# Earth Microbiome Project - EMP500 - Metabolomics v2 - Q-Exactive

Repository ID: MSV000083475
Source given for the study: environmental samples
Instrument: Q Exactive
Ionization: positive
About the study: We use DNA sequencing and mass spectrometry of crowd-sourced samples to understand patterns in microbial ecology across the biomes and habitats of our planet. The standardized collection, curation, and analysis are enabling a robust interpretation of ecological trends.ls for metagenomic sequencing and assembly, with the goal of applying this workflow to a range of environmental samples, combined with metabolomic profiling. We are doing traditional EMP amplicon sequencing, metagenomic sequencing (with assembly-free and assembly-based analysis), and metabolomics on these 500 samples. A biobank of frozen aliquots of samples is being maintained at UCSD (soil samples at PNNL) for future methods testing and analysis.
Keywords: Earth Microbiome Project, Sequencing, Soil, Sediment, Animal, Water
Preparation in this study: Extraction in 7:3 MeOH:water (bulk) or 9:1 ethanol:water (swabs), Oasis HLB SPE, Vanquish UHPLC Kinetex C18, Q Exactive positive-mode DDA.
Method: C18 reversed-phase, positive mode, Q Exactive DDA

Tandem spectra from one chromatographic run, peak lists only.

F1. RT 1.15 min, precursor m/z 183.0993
79.0543 99
95.0491 163
95.0856 98
99.0440 174
123.0439 164
123.0803 189
137.0963 121
155.9749 124
165.0900 147
183.0994 999

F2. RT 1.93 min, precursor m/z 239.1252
51.9255 38
70.0651 46
82.9030 49
84.0796 41
125.0238 45
151.0736 51
170.0781 89
221.1156 117
239.1235 999

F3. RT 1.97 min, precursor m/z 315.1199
161.0598 585
195.0798 173
210.0917 130
223.0749 182
252.1015 195
255.1009 359
265.0860 131
268.0976 130
283.0958 999
315.1206 627

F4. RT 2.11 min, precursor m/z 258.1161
106.0651 29
107.0729 25
174.0223 50
177.1226 9
187.0295 14
187.0865 148
188.0374 108
198.0280 34
243.0866 68
258.1152 999

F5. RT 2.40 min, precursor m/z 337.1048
70.0653 39
112.1122 90
129.1383 123
142.9388 49
192.1017 110
193.0500 40
263.1744 40
275.2315 32
337.1024 999

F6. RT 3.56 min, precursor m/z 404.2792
145.1012 215
199.1477 164
305.2239 185
323.2372 209
338.2199 140
341.2471 854
351.2308 278
368.2278 147
369.2417 157
404.2850 999

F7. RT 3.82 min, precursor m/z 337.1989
81.0698 43
93.0698 41
95.0856 46
107.0491 43
107.0855 47
121.0283 62
121.1012 31
123.0805 31
135.0801 32
337.1976 999

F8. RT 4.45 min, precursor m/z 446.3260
81.0700 128
95.0854 200
109.1010 243
284.2003 159
382.3114 203
393.2784 365
410.3056 947
411.2887 581
428.3165 999
446.3298 666

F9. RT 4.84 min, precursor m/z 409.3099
81.0699 830
93.0698 459
95.0854 646
107.0854 594
109.1012 632
121.1010 507
123.1166 455
145.1010 448
159.1166 442
409.3046 999

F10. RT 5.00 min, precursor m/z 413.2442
81.0700 614
95.0854 753
107.0854 815
121.1010 588
145.1010 642
157.0856 826
159.1167 707
213.1635 654
253.1948 999
395.2938 711

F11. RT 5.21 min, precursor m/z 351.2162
67.0545 745
71.0857 682
81.0699 754
93.0698 644
95.0854 600
99.0803 549
107.0854 540
109.1010 417
277.2158 602
351.2132 999

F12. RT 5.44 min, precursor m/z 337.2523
95.0854 142
107.0854 114
145.1010 174
209.1323 270
227.1429 190
237.1637 110
255.1741 201
309.2570 262
319.2419 414
337.2560 999

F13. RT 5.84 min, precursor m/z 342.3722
95.0491 32
105.0335 492
106.0367 29
149.0597 313
150.9840 32
186.2215 35
239.0000 32
265.0161 44
283.0260 69
342.3729 999

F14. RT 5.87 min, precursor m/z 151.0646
95.0491 19
105.0335 269
106.0368 202
107.0391 386
151.0652 999

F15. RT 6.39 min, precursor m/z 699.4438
69.0702 105
81.0697 81
83.0857 94
87.0442 76
89.0597 137
109.1015 76
509.3655 87
511.3368 94
624.8992 76
699.4426 999

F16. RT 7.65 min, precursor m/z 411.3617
57.0703 361
69.0701 660
81.0700 676
83.0856 464
93.0698 478
95.0854 793
109.1011 755
121.1011 999
133.1014 351
147.1164 373

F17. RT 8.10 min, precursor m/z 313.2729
57.0703 589
69.0701 172
71.0858 456
81.0700 230
83.0854 258
85.1013 317
95.0854 401
97.1010 190
109.1012 200
313.2760 999

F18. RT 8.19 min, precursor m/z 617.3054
167.0679 290
177.0285 244
179.0675 742
195.0627 274
259.0341 588
269.1354 888
275.0277 161
315.0956 835
389.1704 362
617.3049 999

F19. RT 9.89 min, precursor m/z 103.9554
60.0813 56
62.9294 999
102.0312 62

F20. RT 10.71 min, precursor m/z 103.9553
62.9294 999

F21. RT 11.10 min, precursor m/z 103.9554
62.9294 999
91.8675 45

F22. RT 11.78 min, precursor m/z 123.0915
64.9278 6
67.0545 8
72.9375 14
82.0651 21
83.0605 12
90.9476 13
123.0915 999

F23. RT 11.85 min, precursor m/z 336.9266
64.9777 999
200.9518 132

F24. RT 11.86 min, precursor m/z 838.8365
90.9765 444
158.9639 500
226.9513 999
342.3572 43
362.9256 183
430.9121 102

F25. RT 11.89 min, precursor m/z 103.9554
60.0812 57
62.9294 999

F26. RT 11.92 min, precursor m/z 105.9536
60.9869 75
64.9276 718
78.9972 161
97.0076 999
99.0032 100

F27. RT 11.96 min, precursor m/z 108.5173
67.9352 999
68.9430 50
70.9421 42
77.0013 93
85.0069 293
85.9455 53
86.0064 932
95.0116 90

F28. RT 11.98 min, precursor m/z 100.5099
57.9352 340
58.9431 125
59.0608 64
59.9307 999
72.9374 351
75.9455 162
89.0020 232
90.9477 205
93.9559 137
98.0072 133

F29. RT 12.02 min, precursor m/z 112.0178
70.9420 999
88.9523 569
89.0019 230
98.0071 115
106.9628 142

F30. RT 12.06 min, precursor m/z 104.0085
60.9868 63
62.9294 506
78.9972 157
97.0076 999
99.0032 72

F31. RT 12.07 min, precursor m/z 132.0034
62.9294 295
72.9373 999
88.0042 274
90.9032 236
90.9476 585
97.0093 177
99.0032 239
113.9636 617
121.9660 234
122.0191 476

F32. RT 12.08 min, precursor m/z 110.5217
72.9373 59
77.9988 137
87.0040 999
88.0041 100
90.9476 49
96.0092 65
97.0094 47

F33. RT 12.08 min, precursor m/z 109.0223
67.9351 999
68.9429 54
72.9373 65
77.9988 42
85.9454 48
86.0064 248
87.0040 396
90.9476 51

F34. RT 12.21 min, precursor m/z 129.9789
70.9420 74
77.9988 126
87.0041 999
88.9525 172
96.0092 123
97.0076 187
107.9503 76
111.9681 68
113.9636 252
125.9610 95

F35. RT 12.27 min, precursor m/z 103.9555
58.0656 44
60.9869 60
62.9294 144
78.9971 152
97.0075 999
99.0031 73
